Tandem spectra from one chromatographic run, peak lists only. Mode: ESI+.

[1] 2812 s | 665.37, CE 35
50-100%: m/z 647.02
20-50%: m/z 219.21,503.03,629.05,656.32
5-20%: m/z 359.26,374.98,413.31,509.41,519.12,558.39,606.79,611.25,647.84

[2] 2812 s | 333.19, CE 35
50-100%: m/z 153.03,170.95
20-50%: m/z 134.96,297.06,315.01
5-20%: m/z 106.88,279.18
0-5%: m/z 162.92,207.10,219.17,237.16,243.01,249.12,261.13

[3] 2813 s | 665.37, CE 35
50-100%: m/z 361.13,648.36
20-50%: m/z 253.06,296.16,329.46,393.19,418.34,503.65,581.40,585.32,621.26,630.06,630.75,647.75

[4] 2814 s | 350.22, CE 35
50-100%: m/z 332.14,332.99
20-50%: m/z 153.10,171.04,268.80
5-20%: m/z 170.41,252.10,290.41,304.22,305.09,306.12,314.43,328.31,331.52

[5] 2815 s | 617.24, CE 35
50-100%: m/z 375.11,393.15,581.19,599.10
20-50%: m/z 225.06,455.23,497.25
5-20%: m/z 207.14,392.42,410.90,453.08,473.21,555.35,557.20

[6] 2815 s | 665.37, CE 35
50-100%: m/z 648.38
20-50%: m/z 358.16,469.05,504.20,606.44,622.60,655.46
5-20%: m/z 270.66,327.86,361.33,486.97,524.42,536.61,639.64

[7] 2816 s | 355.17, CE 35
50-100%: m/z 336.84
20-50%: m/z 319.20,337.50
5-20%: m/z 150.89,185.08,193.07,203.05,235.33,241.33,281.25,309.51,313.86,325.21,327.23

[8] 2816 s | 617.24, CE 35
50-100%: m/z 375.18,393.10,581.30,599.10
20-50%: m/z 225.12,555.33
5-20%: m/z 207.12,309.23,410.66,455.27,473.08,497.19,557.30,597.89

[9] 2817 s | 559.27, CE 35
50-100%: m/z 253.09,523.18,541.34
20-50%: m/z 235.13,307.04,439.30,497.32,505.18,515.26
5-20%: m/z 177.04,217.13,415.11,429.25,540.61

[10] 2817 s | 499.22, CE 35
50-100%: m/z 251.06,481.27
20-50%: m/z 215.14,233.08,437.33,455.33
5-20%: m/z 187.18,337.36,345.13,396.94,399.47,418.16,439.19,463.47

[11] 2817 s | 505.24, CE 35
50-100%: m/z 487.17
20-50%: m/z 369.25,385.19,443.31,459.05
5-20%: m/z 341.10,367.24,395.37,411.20,413.13,430.86,437.18,441.12,469.20

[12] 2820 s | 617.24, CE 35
50-100%: m/z 375.10,393.06,599.15
20-50%: m/z 581.14
5-20%: m/z 207.13,225.02,356.75,410.95,455.20,473.17,555.28,557.21,563.14,598.31

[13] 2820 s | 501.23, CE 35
50-100%: m/z 235.17,253.14,457.21
20-50%: m/z 177.08,339.27,483.22
5-20%: m/z 175.11,217.07,371.21,389.06,395.14,421.27,439.06,491.42

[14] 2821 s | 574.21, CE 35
50-100%: m/z 528.25
20-50%: m/z 361.18,389.16
5-20%: m/z 483.29,485.18
0-5%: m/z 300.94,311.10,325.08,329.09,353.25,371.14,529.36,556.23,557.32

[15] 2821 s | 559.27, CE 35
50-100%: m/z 235.18,253.17,523.24,541.12
20-50%: m/z 307.07,439.22,497.35,505.24,515.24
5-20%: m/z 217.04,310.26,397.19,513.88,514.58

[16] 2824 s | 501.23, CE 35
50-100%: m/z 235.10,253.22,457.22
20-50%: m/z 483.25
5-20%: m/z 177.02,199.36,339.25,395.34,421.24,447.37,465.04,492.34
0-5%: m/z 415.25,439.39

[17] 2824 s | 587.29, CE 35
50-100%: m/z 502.21,570.24
20-50%: m/z 259.18,265.95,406.17,474.20
5-20%: m/z 238.08,321.05,329.22,355.16,417.26,542.31,569.51
0-5%: m/z 293.20

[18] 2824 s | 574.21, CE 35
50-100%: m/z 528.23
20-50%: m/z 361.18,389.12
5-20%: m/z 483.20,485.02
0-5%: m/z 283.18,311.21,329.11,353.22,467.20,469.36,529.29,556.26,557.28

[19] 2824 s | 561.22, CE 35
50-100%: m/z 375.01
20-50%: m/z 169.09,392.96,543.00
5-20%: m/z 212.88,230.93,291.00,356.95,416.99,499.09,517.32
0-5%: m/z 331.15,339.04,524.63

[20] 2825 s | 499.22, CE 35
50-100%: m/z 481.25
20-50%: m/z 437.18,455.35
5-20%: m/z 251.03,329.32,337.32,355.31,439.23,463.21,482.29
0-5%: m/z 187.09,345.22,347.11,413.46

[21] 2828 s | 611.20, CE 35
50-100%: m/z 303.13,447.08,449.12,465.07,575.20
20-50%: m/z 345.09,430.98,593.20
5-20%: m/z 362.17,413.16,464.22,489.25,557.20,592.48

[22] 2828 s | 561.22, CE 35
50-100%: m/z 375.02
20-50%: m/z 168.99,392.99
5-20%: m/z 291.01,356.91,417.06,517.42,543.12
0-5%: m/z 212.99,230.99,331.00,339.07,499.13,542.40

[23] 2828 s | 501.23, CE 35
50-100%: m/z 235.17,253.11,457.29
20-50%: m/z 177.05,483.18
5-20%: m/z 217.08,339.28,421.26,438.97,447.33
0-5%: m/z 159.03,329.22,440.14,465.42

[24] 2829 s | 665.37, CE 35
50-100%: m/z 356.07,563.33,585.22,588.96,623.40,648.56,657.61
20-50%: m/z 433.37,437.58,449.34,472.36,486.06,520.13,618.46

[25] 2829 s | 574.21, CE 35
50-100%: m/z 528.22
20-50%: m/z 361.17,389.16
5-20%: m/z 483.31,485.08
0-5%: m/z 301.16,311.24,325.28,329.16,353.21,371.23,469.25,556.27,557.21

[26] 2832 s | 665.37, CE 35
50-100%: m/z 495.06,629.44,646.27,647.31
20-50%: m/z 325.13,332.92,357.19,374.86,561.34,562.31,592.33,607.28,619.36,621.35

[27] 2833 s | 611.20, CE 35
50-100%: m/z 303.17,447.07,449.16,464.99,575.05,592.96
20-50%: m/z 345.22,413.26,430.99,448.39,489.08,557.08
5-20%: m/z 369.20,490.92

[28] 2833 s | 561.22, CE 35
50-100%: m/z 375.06
20-50%: m/z 169.03,393.01
5-20%: m/z 231.05,291.01,357.00,417.16,543.13
0-5%: m/z 212.91,338.95,499.18,517.36,525.22,542.44

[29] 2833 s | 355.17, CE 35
50-100%: m/z 313.73,337.15
20-50%: m/z 185.31,297.22,336.16
5-20%: m/z 112.69,146.97,173.24,193.02,229.21,269.55,281.06,291.35,339.30

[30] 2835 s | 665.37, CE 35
50-100%: m/z 332.96,561.06,621.36,642.75
20-50%: m/z 303.03,315.25,359.44,374.94,459.11,495.32,562.15,579.29,646.35,647.34

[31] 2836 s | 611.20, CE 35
50-100%: m/z 303.17,447.15,448.38,449.15,465.11,575.21,593.08
20-50%: m/z 345.15,413.07,431.10,557.21
5-20%: m/z 464.41,489.17,592.23

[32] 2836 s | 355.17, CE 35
50-100%: m/z 184.97,337.32
20-50%: m/z 336.25
5-20%: m/z 118.94,135.05,179.64,193.03,225.10,250.93,267.21,309.16,311.16,313.62,314.29

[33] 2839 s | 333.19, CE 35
50-100%: m/z 152.94,170.98
20-50%: m/z 135.06,297.13,315.18
5-20%: m/z 106.88,261.13,279.11,287.19,305.19,314.50
0-5%: m/z 165.03,192.94,243.08

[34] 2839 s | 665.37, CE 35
50-100%: m/z 561.07,562.10,647.23
20-50%: m/z 377.56,395.43,441.26,495.30,503.41,530.37,570.50,575.40,584.49,628.57,646.49

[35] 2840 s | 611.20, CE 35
50-100%: m/z 304.16,448.10,449.55,450.27,465.89,576.13
20-50%: m/z 303.16,345.09,432.24,447.24,474.31,490.19,593.66,594.37

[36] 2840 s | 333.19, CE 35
50-100%: m/z 316.11
20-50%: m/z 171.95,317.15
5-20%: m/z 134.93,152.83,154.00,202.21,262.12,271.00,288.08,298.27,298.93,304.31,333.42

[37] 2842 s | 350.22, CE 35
50-100%: m/z 170.95,332.90
20-50%: m/z 153.07,332.10
5-20%: m/z 134.92,207.20,287.26,304.08,305.24,315.03
0-5%: m/z 238.26,297.23,322.15,336.21

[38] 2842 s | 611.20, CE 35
50-100%: m/z 432.23,449.30,450.20,465.01,465.95,576.09,593.67
20-50%: m/z 303.06,304.18,448.21,490.08,552.05,558.11,594.57

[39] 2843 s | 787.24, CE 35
50-100%: m/z 700.30,768.32
20-50%: m/z 279.15,322.80,592.98,607.46,631.73,641.07,697.64,742.37,743.49,754.32,769.34,772.48

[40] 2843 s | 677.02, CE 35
50-100%: m/z 561.11
20-50%: m/z 515.42,640.31,658.32
5-20%: m/z 369.94,375.38,396.35,398.96,434.01,513.93,527.12,541.89,617.31,659.27

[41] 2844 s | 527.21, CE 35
50-100%: m/z 365.09,425.28,483.40,509.31
20-50%: m/z 243.21,347.19
5-20%: m/z 197.05,201.01,245.34,261.10,289.26,407.27,441.23,460.99

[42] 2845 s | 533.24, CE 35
50-100%: m/z 515.20
20-50%: m/z 369.19,411.30,455.12,487.14
5-20%: m/z 341.31,367.15,393.31,409.18,413.16,426.98,429.29,437.17,473.13

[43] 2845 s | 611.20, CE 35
50-100%: m/z 304.22,450.09,465.94,593.99
20-50%: m/z 303.10,447.20,448.28,464.96,558.06,575.97
5-20%: m/z 346.10,412.20,546.49,576.70

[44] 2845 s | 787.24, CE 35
50-100%: m/z 413.22,624.41,625.31,741.99,743.12,762.16
20-50%: m/z 322.98,369.21,506.54,635.09,640.54,692.82,705.03,768.80

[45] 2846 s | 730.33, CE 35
50-100%: m/z 533.16
20-50%: m/z 455.17,487.12,515.14,711.35
5-20%: m/z 295.45,395.38,419.12,429.35,471.48,473.24,549.25,642.00,713.49

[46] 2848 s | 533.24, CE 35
50-100%: m/z 515.22
20-50%: m/z 369.21,411.28,455.14,487.01
5-20%: m/z 341.29,393.24,409.28,427.18,429.17,437.19,469.17,471.11,473.28

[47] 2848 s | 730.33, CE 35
50-100%: m/z 515.13,533.15
20-50%: m/z 455.11,487.20
5-20%: m/z 369.31,409.18,411.28,413.22,418.82,437.14,473.17,497.06,694.38,712.34

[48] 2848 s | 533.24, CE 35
50-100%: m/z 488.13,516.22
20-50%: m/z 370.19,412.20,456.32,515.42
5-20%: m/z 369.26,410.26,411.22,428.13,430.30,438.20,469.94,487.35

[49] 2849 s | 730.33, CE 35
50-100%: m/z 533.13
20-50%: m/z 455.15,515.17
5-20%: m/z 369.21,419.11,430.91,437.28,456.31,473.12,487.23,527.95,534.10,694.35,713.37

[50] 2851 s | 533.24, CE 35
50-100%: m/z 515.20
20-50%: m/z 369.20,411.29,455.25,487.16
5-20%: m/z 341.31,393.32,409.20,427.04,429.28,437.23,469.11,471.23,473.26

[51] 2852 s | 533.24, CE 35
50-100%: m/z 488.08,515.39,516.34
20-50%: m/z 369.18,370.27,411.25,412.21,456.25,487.04
5-20%: m/z 430.24,438.26,455.21,470.11,474.25

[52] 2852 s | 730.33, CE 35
50-100%: m/z 533.10
20-50%: m/z 455.22,487.07,515.20
5-20%: m/z 369.19,411.21,413.19,419.23,427.25,437.15,471.18,473.24,497.08,694.66

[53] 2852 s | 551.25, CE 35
50-100%: m/z 533.26
5-20%: m/z 473.24,505.19,515.23,532.41
0-5%: m/z 369.28,411.36,427.34,429.16,430.72,437.20,455.30,471.28,487.13

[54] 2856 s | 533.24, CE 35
50-100%: m/z 516.34
20-50%: m/z 370.23,412.21,488.07,515.68
5-20%: m/z 369.20,394.22,410.21,428.05,430.28,438.20,456.21,474.30,487.33

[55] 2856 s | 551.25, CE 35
50-100%: m/z 533.17
5-20%: m/z 505.11,515.14
0-5%: m/z 303.25,369.19,411.21,427.36,429.25,443.85,449.16,455.33,473.25,487.09,533.91

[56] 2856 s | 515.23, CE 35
50-100%: m/z 412.34,456.30,470.28
20-50%: m/z 368.19,392.22,394.26,420.20,438.34,472.13,498.18
5-20%: m/z 350.08,410.08,411.18,437.68

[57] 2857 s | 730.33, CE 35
50-100%: m/z 533.31
20-50%: m/z 455.26,515.24
5-20%: m/z 369.12,419.18,436.95,471.15,473.30,488.96,532.66,578.30,694.76,712.44,722.06

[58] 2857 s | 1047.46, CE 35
50-100%: m/z 853.32,865.28
20-50%: m/z 428.28,835.17,1047.50
5-20%: m/z 668.20

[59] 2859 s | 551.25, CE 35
50-100%: m/z 533.15
5-20%: m/z 455.21,473.21,487.17,505.15,515.23
0-5%: m/z 369.24,409.43,411.22,429.37,437.55

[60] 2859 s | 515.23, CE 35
50-100%: m/z 412.24,456.30,470.23
20-50%: m/z 368.21,392.15,394.38,410.21,420.20,438.20,498.31
5-20%: m/z 350.25,411.21,455.49,472.33

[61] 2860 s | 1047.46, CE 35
50-100%: m/z 915.39,969.94
20-50%: m/z 518.21,771.52,809.80,845.69,939.68,1047.76
5-20%: m/z 828.85,837.77,1011.30

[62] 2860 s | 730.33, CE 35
50-100%: m/z 515.11,533.10
20-50%: m/z 455.08,694.47
5-20%: m/z 359.09,377.44,411.17,419.11,437.10,497.25,516.32,533.98,693.32,713.17

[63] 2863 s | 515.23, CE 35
50-100%: m/z 412.24,456.30,470.03
20-50%: m/z 392.17,394.31,410.16,420.27,438.22,498.17
5-20%: m/z 368.21,393.40,396.09,411.33,472.32

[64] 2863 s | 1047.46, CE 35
50-100%: m/z 902.09,1016.13,1020.13,1029.52
20-50%: m/z 633.05,705.32,853.40
5-20%: m/z 414.76,686.97,797.46,1012.81

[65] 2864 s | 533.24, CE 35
50-100%: m/z 517.35
20-50%: m/z 371.19,413.27,457.30,489.19
5-20%: m/z 369.15,370.23,411.18,412.18,429.25,431.34,439.14,488.35,516.74

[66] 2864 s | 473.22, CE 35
50-100%: m/z 427.28
20-50%: m/z 369.19,413.24,455.13
5-20%: m/z 385.32,395.16,409.28,411.21,429.30,437.26
0-5%: m/z 351.14,367.35,393.26,419.08

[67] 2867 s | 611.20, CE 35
50-100%: m/z 303.18,447.17,449.11,465.19,575.14,593.24
20-50%: m/z 345.01,413.18,431.12,464.48,489.10,557.06,592.32
5-20%: m/z 448.47

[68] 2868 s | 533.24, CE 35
50-100%: m/z 517.28
20-50%: m/z 371.30,413.23,489.27
5-20%: m/z 369.23,370.24,411.24,412.22,429.23,431.38,457.20,473.20,475.19,488.67

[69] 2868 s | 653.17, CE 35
50-100%: m/z 347.12
0-5%: m/z 332.18,389.13,635.29

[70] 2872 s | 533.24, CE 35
50-100%: m/z 515.21
20-50%: m/z 369.28,411.21,455.26,487.08
5-20%: m/z 341.25,367.22,393.19,409.14,427.15,429.30,437.18,469.16,473.13

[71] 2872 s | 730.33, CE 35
50-100%: m/z 533.33
20-50%: m/z 455.18,515.23,532.57
5-20%: m/z 358.89,411.30,419.20,427.51,487.21,497.27,549.93,685.45,694.60,712.31

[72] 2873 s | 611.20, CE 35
50-100%: m/z 303.06,447.15,449.00,465.09,575.21,593.15
20-50%: m/z 431.08,592.48
5-20%: m/z 280.98,345.17,413.19,464.32,489.17,557.08

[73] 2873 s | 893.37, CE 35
50-100%: m/z 378.26
20-50%: m/z 493.22,679.32,760.30
5-20%: m/z 360.28,516.13,613.34,875.32
0-5%: m/z 281.16,498.20,546.18,618.31,742.25,788.43

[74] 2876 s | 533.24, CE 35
50-100%: m/z 515.23
20-50%: m/z 369.16,411.21,487.04
5-20%: m/z 341.26,367.22,393.30,427.27,429.22,437.23,455.22,469.22,471.15,473.21

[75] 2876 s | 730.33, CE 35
50-100%: m/z 533.13
20-50%: m/z 437.08,455.39,487.19,515.26
5-20%: m/z 303.31,419.12,427.28,445.17,473.37,567.35,575.20,711.91,721.16

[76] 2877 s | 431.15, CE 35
50-100%: m/z 387.20
5-20%: m/z 345.20
0-5%: m/z 369.26

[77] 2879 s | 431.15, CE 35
50-100%: m/z 387.21
5-20%: m/z 345.21
0-5%: m/z 369.20

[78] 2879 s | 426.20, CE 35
50-100%: m/z 390.78,408.92
20-50%: m/z 160.91,408.23
5-20%: m/z 363.12,372.80,407.42
0-5%: m/z 143.06,212.90,231.15,260.31,260.97,337.63,355.27

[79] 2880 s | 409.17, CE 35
50-100%: m/z 391.25
20-50%: m/z 367.45,390.59
5-20%: m/z 212.50,231.02,247.10,307.30,323.29,331.57,349.12,363.36,364.25,373.20,381.29

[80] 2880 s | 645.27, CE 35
50-100%: m/z 375.14,393.04,627.21
20-50%: m/z 235.10,609.20
5-20%: m/z 253.06,339.16,356.93,525.06,591.24,626.55
0-5%: m/z 291.05,465.16,565.25

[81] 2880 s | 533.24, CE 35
50-100%: m/z 369.30,411.27,515.20
20-50%: m/z 455.19,487.06
5-20%: m/z 341.25,367.24,393.35,413.15,427.19,429.23,437.22,471.24,473.21

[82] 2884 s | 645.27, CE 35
50-100%: m/z 375.05,627.17
20-50%: m/z 235.12,392.98,609.18
5-20%: m/z 231.04,253.11,291.01,591.32
0-5%: m/z 212.99,339.11,357.02,447.02,525.16

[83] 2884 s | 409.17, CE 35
50-100%: m/z 391.29
20-50%: m/z 363.26
5-20%: m/z 160.80,247.07,311.37,345.06,346.43,347.25,351.27,373.10,381.31,387.86,390.54,392.29

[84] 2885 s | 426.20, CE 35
50-100%: m/z 390.87,408.70
20-50%: m/z 160.84,390.26
5-20%: m/z 363.22,373.09,407.66
0-5%: m/z 142.91,177.02,231.06,351.35,372.19,381.25,409.65

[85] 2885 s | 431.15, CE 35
50-100%: m/z 387.21
5-20%: m/z 345.22
0-5%: m/z 369.32

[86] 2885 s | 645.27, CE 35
50-100%: m/z 375.01,376.06,610.31,628.14
20-50%: m/z 235.13,236.16,392.94,394.00,627.46
5-20%: m/z 253.18,254.23,526.09,592.53
0-5%: m/z 357.07

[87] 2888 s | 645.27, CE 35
50-100%: m/z 375.10,392.95,627.04
20-50%: m/z 235.13,609.20
5-20%: m/z 253.07,290.98,357.05,525.20,591.32
0-5%: m/z 212.94,230.97,339.03,565.31

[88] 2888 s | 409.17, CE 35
50-100%: m/z 390.39,391.23
5-20%: m/z 247.24,293.37,331.13,337.59,339.06,346.44,363.44,366.96,368.57,373.48,386.22,387.82

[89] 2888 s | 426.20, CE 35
50-100%: m/z 390.94,408.89
20-50%: m/z 160.98
5-20%: m/z 231.00,372.81,390.12,408.14
0-5%: m/z 143.03,331.29,363.23,407.24

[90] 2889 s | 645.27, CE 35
50-100%: m/z 375.14,376.15,610.18,628.08
20-50%: m/z 235.13,392.87,394.01
5-20%: m/z 236.27,253.40,357.27,526.22,583.53,592.34,609.29

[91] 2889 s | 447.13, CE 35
50-100%: m/z 403.11
0-5%: m/z 361.22

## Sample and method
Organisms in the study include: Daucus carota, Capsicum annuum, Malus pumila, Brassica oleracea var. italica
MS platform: LTQ-FT (Thermo Fisher Scientific)
Run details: isolate: KDRI2022_SE62_KP011; organism: Citrus sinensis; tissue: peeled fruit
Study: LC-MS analysis of 15 vegetables and fruits
